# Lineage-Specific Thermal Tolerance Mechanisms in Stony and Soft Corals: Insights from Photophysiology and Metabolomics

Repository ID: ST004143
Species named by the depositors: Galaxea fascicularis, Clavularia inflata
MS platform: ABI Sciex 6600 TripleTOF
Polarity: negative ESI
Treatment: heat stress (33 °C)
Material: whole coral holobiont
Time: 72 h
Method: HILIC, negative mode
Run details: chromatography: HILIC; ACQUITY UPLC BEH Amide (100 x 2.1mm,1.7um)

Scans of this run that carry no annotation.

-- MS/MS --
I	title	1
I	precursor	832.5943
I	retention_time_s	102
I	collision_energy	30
> 832.5984;100
> 810.6432;21
> 780.5880;10
> 796.6278;8
> 796.6537;5
> 630.6080;5
> 758.5593;4
> 301.2227;3
> 791.5216;3
> 810.7001;2
> 782.6072;2
> 780.5515;2
> 750.5665;2
> 796.5983;1
> 796.7105;1
> 757.5934;1
> 750.5070;1
> 758.5953;1

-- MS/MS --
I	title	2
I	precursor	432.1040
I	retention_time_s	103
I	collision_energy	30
> 144.0129;100
> 97.9715;13
> 143.0031;6
> 132.0156;4
> 243.0492;4

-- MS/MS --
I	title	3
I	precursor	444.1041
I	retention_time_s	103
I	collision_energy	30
> 225.0330;100
> 255.0421;36
> 198.0216;15
> 228.0278;8
> 147.0591;7
> 181.0396;6
> 255.2325;6
> 153.0080;4

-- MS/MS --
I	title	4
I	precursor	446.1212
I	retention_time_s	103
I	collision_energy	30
> 132.0118;100

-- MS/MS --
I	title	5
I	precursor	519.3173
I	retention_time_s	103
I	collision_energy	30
> 492.3069;100
> 283.2609;94
> 437.2642;23
> 492.3410;5
> 291.2351;4

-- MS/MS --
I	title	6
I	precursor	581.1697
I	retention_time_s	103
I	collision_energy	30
> 142.0500;100
> 267.0572;17
> 223.0714;13
> 267.0982;12
> 392.1119;12
> 177.0268;10
> 302.1157;9
> 392.1465;4

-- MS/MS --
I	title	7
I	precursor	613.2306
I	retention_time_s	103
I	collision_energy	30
> 613.2292;100
> 103.0022;35
> 75.0084;15
> 581.2026;6
> 537.2001;4
> 526.1841;3
> 537.2212;3
> 555.2775;2
> 253.0857;2

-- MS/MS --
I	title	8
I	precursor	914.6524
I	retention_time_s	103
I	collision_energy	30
> 810.6476;100
> 914.6592;37
> 725.5294;24
> 103.0020;11
> 752.5719;10

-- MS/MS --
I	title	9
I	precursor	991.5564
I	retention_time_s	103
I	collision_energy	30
> 931.5470;100
> 655.3358;91
> 673.3439;42
> 275.1979;21
> 397.1336;20
> 629.3222;7
> 675.3599;7
> 379.1303;7
> 379.1133;6
> 991.5670;5

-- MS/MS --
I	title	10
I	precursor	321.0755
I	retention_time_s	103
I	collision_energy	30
> 112.0376;100
> 65.9979;30
> 275.0628;22
> 196.0623;19
> 61.9869;16
> 113.0597;14
> 278.1038;13
> 132.0132;12
> 218.0452;12
> 204.0699;12
> 134.0566;9
> 59.0154;8
> 177.0641;7
> 44.9994;5

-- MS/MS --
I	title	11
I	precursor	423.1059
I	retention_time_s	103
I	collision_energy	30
> 234.0451;100
> 142.0519;24
> 255.2199;13
> 146.0253;8
> 162.0645;7
> 46.9952;7
> 194.0045;6
> 41.9982;6
> 114.0540;5
> 88.0369;4

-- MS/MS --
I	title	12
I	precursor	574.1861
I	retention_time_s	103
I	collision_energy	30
> 385.1231;100
> 156.0661;75
> 61.9890;60
> 210.0390;37
> 367.1110;37
> 277.2099;21
> 185.0436;18
> 148.0052;17
> 342.1203;13
> 212.0537;12
> 278.2184;11
> 226.0734;10
> 112.0367;9
> 149.0102;9
> 276.2079;8
> 278.2375;5
> 142.0541;5
